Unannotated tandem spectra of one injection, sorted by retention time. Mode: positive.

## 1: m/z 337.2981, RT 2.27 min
[163.051,0.053]
[173.128,0.061]
[177.103,0.112]
[187.084,0.050]
[205.097,1.000]
[206.099,0.123]
[249.152,0.051]
[261.155,0.105]
[262.160,0.058]
[302.845,0.057]
[327.946,0.107]

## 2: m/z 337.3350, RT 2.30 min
[163.050,0.029]
[177.067,0.047]
[177.102,0.093]
[205.097,1.000]
[206.099,0.143]
[207.100,0.030]
[261.153,0.043]
[333.173,0.028]

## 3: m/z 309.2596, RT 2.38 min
[163.049,0.044]
[173.129,0.077]
[177.066,0.045]
[177.103,0.087]
[187.108,0.021]
[201.123,0.029]
[204.134,0.128]
[205.097,1.000]
[206.101,0.078]
[213.159,0.024]
[286.180,0.024]
[303.202,0.028]

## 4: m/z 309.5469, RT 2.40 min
[162.077,0.034]
[163.051,0.070]
[173.128,0.040]
[177.066,0.031]
[177.102,0.130]
[204.133,0.087]
[205.097,1.000]
[206.100,0.107]

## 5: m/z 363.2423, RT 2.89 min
[185.097,0.093]
[213.122,0.069]
[243.058,0.071]
[270.053,0.048]
[271.060,0.117]
[273.019,0.048]
[277.189,1.000]
[277.690,0.278]
[278.193,0.085]
[278.691,0.064]
[290.078,0.047]
[301.016,0.061]
[333.088,0.054]
[334.093,0.051]
[340.861,0.057]
[341.217,0.051]
[361.085,0.055]

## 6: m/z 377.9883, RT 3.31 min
[172.087,0.032]
[198.066,0.049]
[200.081,0.030]
[243.088,1.000]
[244.091,0.221]
[359.134,0.067]

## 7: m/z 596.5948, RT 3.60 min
[155.083,0.073]
[212.103,0.091]
[213.086,0.165]
[214.119,0.153]
[230.114,0.273]
[231.119,0.103]
[240.171,0.247]
[252.100,0.073]
[268.165,1.000]
[269.124,0.178]
[269.169,0.070]
[310.213,0.103]
[320.162,0.095]
[322.212,0.104]
[329.181,0.215]
[337.185,0.223]
[339.238,0.656]
[340.241,0.205]
[354.213,0.111]
[365.181,0.245]
[367.232,0.497]
[382.207,0.115]
[419.227,0.084]
[436.254,0.329]
[453.279,0.171]
[464.248,0.197]
[481.277,0.395]
[482.278,0.134]

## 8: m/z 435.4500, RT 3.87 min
[171.150,0.058]
[189.123,0.254]
[190.126,0.040]
[199.145,0.046]
[219.150,1.000]
[220.152,0.171]
[221.158,0.043]
[226.152,0.030]
[247.144,0.437]
[248.146,0.064]
[299.945,0.063]
[322.186,0.033]
[325.674,0.039]
[335.728,0.033]
[346.212,0.048]
[359.872,0.054]
[360.206,0.043]
[390.199,0.039]
[425.740,0.030]

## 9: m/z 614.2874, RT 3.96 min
[185.166,0.381]
[213.160,0.597]
[216.098,0.786]
[228.134,0.245]
[241.082,0.280]
[258.108,0.672]
[259.093,0.558]
[276.119,0.610]
[295.140,0.513]
[300.192,0.187]
[313.150,0.803]
[317.219,0.187]
[319.696,0.153]
[329.181,0.279]
[339.166,0.154]
[358.162,0.161]
[384.225,0.189]
[400.254,0.166]
[410.239,0.477]
[412.219,0.613]
[413.220,0.268]
[418.237,0.231]
[428.250,1.000]
[429.250,0.282]
[442.266,0.204]
[513.338,0.195]
[540.276,0.424]
[541.334,0.628]

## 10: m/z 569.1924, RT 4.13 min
[199.108,0.217]
[227.103,0.335]
[239.114,0.169]
[249.099,0.113]
[257.124,0.335]
[258.127,0.054]
[259.092,0.116]
[266.123,0.054]
[356.145,0.406]
[357.148,0.065]
[358.159,0.145]
[367.173,0.118]
[368.157,0.156]
[369.157,0.077]
[385.182,0.130]
[417.210,0.171]
[417.715,0.060]
[426.215,0.129]
[427.218,0.095]
[455.212,0.272]
[456.218,0.080]
[467.734,0.271]
[468.235,0.156]
[476.740,1.000]
[477.241,0.649]
[477.742,0.187]
[478.240,0.056]
[498.266,0.137]

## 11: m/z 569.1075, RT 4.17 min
[199.108,0.114]
[227.102,0.301]
[239.113,0.119]
[249.097,0.073]
[257.124,0.334]
[259.092,0.145]
[350.146,0.064]
[356.145,0.406]
[357.148,0.068]
[358.159,0.095]
[367.172,0.077]
[368.156,0.155]
[377.247,0.066]
[379.208,0.048]
[385.183,0.098]
[417.211,0.106]
[417.711,0.079]
[427.219,0.114]
[455.212,0.223]
[456.216,0.082]
[467.734,0.241]
[468.234,0.138]
[468.731,0.053]
[476.740,1.000]
[477.241,0.628]
[477.743,0.140]
[498.265,0.070]
[533.281,0.046]

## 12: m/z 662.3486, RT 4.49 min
[185.130,0.029]
[213.125,0.020]
[234.108,0.052]
[242.113,0.067]
[295.140,0.020]
[302.147,0.026]
[313.150,0.107]
[314.154,0.024]
[331.161,1.000]
[332.164,0.167]
[332.195,0.057]
[333.165,0.031]
[344.158,0.023]
[389.181,0.021]
[429.248,0.023]
[478.228,0.191]
[479.231,0.053]
[573.302,0.022]
[662.348,0.090]

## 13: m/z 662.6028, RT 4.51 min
[177.089,0.032]
[185.127,0.029]
[234.110,0.036]
[242.113,0.090]
[245.130,0.038]
[260.122,0.037]
[287.175,0.022]
[302.149,0.050]
[313.150,0.082]
[314.154,0.027]
[331.161,1.000]
[332.163,0.146]
[332.196,0.084]
[333.167,0.032]
[374.871,0.055]
[375.204,0.053]
[389.182,0.024]
[460.216,0.021]
[478.228,0.188]
[479.229,0.071]
[486.268,0.022]
[507.246,0.024]
[538.361,0.024]
[544.283,0.020]
[613.394,0.087]
[614.391,0.032]
[626.324,0.022]

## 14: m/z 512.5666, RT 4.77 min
[185.129,0.025]
[199.181,0.333]
[200.183,0.057]
[213.158,0.020]
[215.139,0.085]
[227.175,0.846]
[228.178,0.111]
[284.197,0.057]
[298.212,1.000]
[299.216,0.128]
[300.218,0.024]
[311.138,0.027]
[327.252,0.030]
[369.285,0.103]
[370.289,0.025]
[397.279,0.079]
[398.283,0.034]
[437.234,0.024]

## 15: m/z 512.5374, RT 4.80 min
[169.099,0.028]
[171.112,0.029]
[199.180,0.378]
[200.182,0.067]
[215.139,0.080]
[227.176,0.813]
[228.179,0.096]
[229.178,0.027]
[253.191,0.032]
[253.225,0.034]
[284.195,0.067]
[286.178,0.033]
[298.212,1.000]
[299.214,0.240]
[300.193,0.094]
[361.677,0.028]
[369.285,0.129]
[397.280,0.061]
[403.264,0.033]
[413.209,0.028]
[457.769,0.033]
[479.771,0.027]
[490.755,0.042]
[491.256,0.030]
[493.260,0.041]
[495.239,0.027]

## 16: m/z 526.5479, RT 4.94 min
[191.120,0.226]
[199.108,0.309]
[201.088,0.245]
[219.113,0.302]
[227.103,0.872]
[228.105,0.109]
[242.186,0.270]
[249.124,0.199]
[277.119,0.236]
[347.192,0.556]
[348.196,0.120]
[358.702,0.128]
[372.699,0.205]
[373.200,0.146]
[373.704,0.122]
[374.171,0.923]
[375.174,0.187]
[381.703,0.155]
[389.251,0.106]
[390.200,0.157]
[408.720,0.126]
[417.223,1.000]
[417.727,0.547]
[418.225,0.180]
[459.258,0.136]
[460.274,0.165]
[487.254,0.205]
[518.297,0.153]

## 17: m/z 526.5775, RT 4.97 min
[191.118,0.234]
[199.108,0.200]
[201.086,0.175]
[219.111,0.253]
[227.103,0.833]
[228.107,0.145]
[233.166,0.102]
[242.186,0.253]
[249.124,0.204]
[277.119,0.230]
[347.192,0.517]
[358.703,0.200]
[364.195,0.099]
[371.228,0.088]
[372.699,0.247]
[373.200,0.095]
[374.170,0.768]
[375.174,0.189]
[381.706,0.111]
[390.204,0.086]
[408.219,0.129]
[417.224,1.000]
[417.725,0.481]
[418.227,0.119]
[459.260,0.215]
[460.273,0.094]
[487.253,0.209]
[518.293,0.129]

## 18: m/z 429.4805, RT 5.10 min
[185.104,0.327]
[212.142,0.161]
[213.123,0.532]
[217.134,0.922]
[218.138,0.220]
[226.169,0.126]
[237.134,0.198]
[245.128,0.248]
[254.161,1.000]
[255.164,0.159]
[350.212,0.126]
[352.196,0.177]
[355.706,0.187]
[356.206,0.133]
[369.225,0.177]
[401.230,0.447]
[408.732,0.122]

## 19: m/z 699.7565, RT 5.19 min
[185.130,0.089]
[199.108,0.106]
[227.103,0.130]
[356.144,0.240]
[417.209,0.069]
[427.218,0.062]
[455.211,0.123]
[458.728,0.083]
[467.734,0.075]
[468.234,0.076]
[518.233,0.126]
[527.269,0.100]
[536.274,1.000]
[536.775,0.470]
[537.275,0.182]
[541.266,0.075]
[568.295,0.064]
[572.342,0.075]
[598.290,0.129]
[598.784,0.099]
[599.285,0.061]
[607.296,0.992]
[607.796,0.739]
[608.298,0.223]
[609.808,0.312]
[610.309,0.237]
[610.814,0.076]
[646.292,0.090]

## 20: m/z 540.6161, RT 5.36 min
[185.165,0.324]
[186.167,0.026]
[199.144,0.072]
[199.181,0.109]
[213.160,1.000]
[214.164,0.111]
[215.140,0.043]
[227.176,0.298]
[228.179,0.057]
[229.155,0.289]
[230.159,0.040]
[231.160,0.023]
[267.206,0.023]
[281.222,0.027]
[310.209,0.022]
[312.228,0.938]
[313.230,0.157]
[314.236,0.050]
[326.243,0.206]
[327.246,0.041]
[340.221,0.023]
[397.315,0.076]
[398.321,0.041]
[425.218,0.029]
[425.312,0.121]
[426.314,0.032]
[513.272,0.024]
[536.284,0.021]

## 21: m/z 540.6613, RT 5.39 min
[185.165,0.251]
[199.144,0.049]
[199.181,0.084]
[200.183,0.023]
[213.160,1.000]
[214.162,0.107]
[215.140,0.080]
[227.176,0.387]
[228.179,0.068]
[229.155,0.240]
[230.158,0.053]
[267.208,0.047]
[281.222,0.022]
[312.228,0.829]
[313.231,0.132]
[314.234,0.023]
[326.243,0.345]
[327.246,0.066]
[328.224,0.025]
[328.243,0.021]
[397.315,0.089]
[415.743,0.025]
[425.311,0.116]
[426.316,0.042]

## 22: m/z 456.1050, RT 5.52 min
[185.165,0.043]
[199.181,0.774]
[200.183,0.101]
[213.159,0.046]
[227.176,1.000]
[228.178,0.110]
[229.154,0.274]
[230.156,0.034]
[231.170,0.186]
[326.243,0.034]
[340.160,0.031]
[340.258,0.043]

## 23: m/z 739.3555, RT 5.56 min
[199.181,0.392]
[227.106,0.170]
[227.175,0.311]
[257.124,0.206]
[271.176,0.180]
[299.171,0.665]
[341.218,0.840]
[342.219,0.171]
[356.145,0.430]
[367.169,0.224]
[373.164,0.142]
[384.260,0.292]
[385.183,0.195]
[412.254,1.000]
[413.257,0.257]
[414.260,0.129]
[455.212,0.362]
[476.738,0.203]
[477.243,0.223]
[493.272,0.175]
[497.342,0.271]
[498.268,0.236]
[525.336,0.253]
[526.337,0.121]
[533.279,0.139]
[568.294,0.286]
[696.354,0.173]
[730.897,0.123]

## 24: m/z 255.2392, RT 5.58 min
[171.080,0.061]
[181.065,0.190]
[182.070,0.027]
[197.060,0.026]
[199.076,1.000]
[200.079,0.139]
[209.060,0.070]
[210.068,0.045]
[211.075,0.036]
[226.062,0.040]
[227.070,0.772]
[228.073,0.152]
[237.054,0.373]
[238.058,0.050]

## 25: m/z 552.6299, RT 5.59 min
[183.148,0.066]
[199.075,0.059]
[199.180,0.068]
[211.144,0.110]
[227.071,0.096]
[237.055,0.058]
[255.066,1.000]
[256.068,0.135]
[326.210,0.092]

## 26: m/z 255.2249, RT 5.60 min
[171.081,0.060]
[181.065,0.193]
[182.070,0.039]
[197.060,0.034]
[198.067,0.031]
[199.076,1.000]
[200.079,0.099]
[209.061,0.053]
[210.068,0.032]
[211.075,0.048]
[226.062,0.033]
[227.070,0.828]
[228.074,0.089]
[237.054,0.322]
[238.057,0.055]

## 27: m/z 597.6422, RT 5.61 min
[199.075,0.046]
[199.179,0.052]
[213.162,0.043]
[215.139,0.092]
[225.159,0.077]
[227.070,0.094]
[227.176,0.113]
[228.178,0.043]
[237.054,0.045]
[255.066,0.592]
[256.069,0.090]
[256.165,0.086]
[270.181,1.000]
[271.185,0.165]
[324.227,0.062]
[326.244,0.046]
[328.223,0.036]
[341.256,0.068]
[355.270,0.180]
[356.272,0.036]
[369.249,0.235]
[370.251,0.088]
[383.265,0.707]
[384.266,0.137]
[454.338,0.151]
[471.264,0.043]
[482.332,0.256]
[483.332,0.040]

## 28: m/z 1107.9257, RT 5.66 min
[163.060,0.065]
[203.182,0.040]
[241.070,0.039]
[245.189,0.048]
[259.079,0.091]
[295.102,0.103]
[321.084,0.062]
[339.091,0.133]
[381.315,0.068]
[403.334,0.071]
[409.347,0.058]
[421.346,0.477]
[422.350,0.203]
[423.357,0.072]
[439.356,1.000]
[440.359,0.314]
[441.364,0.057]
[456.351,0.044]
[457.366,0.351]
[458.370,0.148]
[553.390,0.074]
[571.400,0.100]
[572.404,0.047]
[589.406,0.054]
[597.379,0.073]
[615.388,0.066]
[616.393,0.042]
[633.400,0.055]

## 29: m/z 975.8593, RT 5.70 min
[163.060,0.172]
[177.040,0.086]
[189.164,0.070]
[193.159,0.073]
[263.199,0.116]
[317.247,0.065]
[321.080,0.150]
[323.133,0.094]
[331.261,0.074]
[339.091,0.085]
[341.142,0.093]
[381.315,0.109]
[399.323,0.093]
[400.330,0.070]
[403.328,0.067]
[409.344,0.072]
[421.345,0.303]
[422.349,0.136]
[427.357,0.072]
[439.356,0.960]
[440.360,0.431]
[457.367,1.000]
[458.370,0.389]
[459.371,0.076]
[597.377,0.134]
[615.389,0.173]
[616.390,0.079]
[633.396,0.113]

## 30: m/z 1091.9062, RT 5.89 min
[305.086,0.066]
[381.314,0.098]
[403.335,0.105]
[421.345,0.542]
[422.349,0.202]
[423.359,0.113]
[439.356,1.000]
[440.358,0.372]
[441.362,0.065]
[457.367,0.294]
[458.370,0.089]
[502.220,0.075]
[506.220,0.250]
[506.554,0.260]
[506.888,0.194]
[507.220,0.155]
[507.556,0.098]
[535.379,0.058]
[553.384,0.058]
[554.389,0.056]
[571.396,0.088]
[572.402,0.055]
[589.411,0.092]
[597.375,0.165]
[615.388,0.161]
[758.825,0.147]
[759.329,0.059]
[759.828,0.114]

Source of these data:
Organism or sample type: Sorangium cellulosum
Mass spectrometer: maXis 4G
Study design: Method development for SPL-MS2, a data acquisition approach for LC-MS2 of myxobacterial extracts, compared with standard auto-MS2. Two Sorangium cellulosum strains were grown in several media, and extracts pooled from three biological replicates were measured in technical triplicate, together with medium blanks.
Run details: extract: culture extract; strain: So ce38; medium: A medium; method: SPL-MS2
Project: Sorangium cellulosum So ce38 and So ceGT47, various media, auto-MS2 and SPL-MS2
Tags: myxobacteria, Sorangium cellulosum, SPL-MS2
Accession: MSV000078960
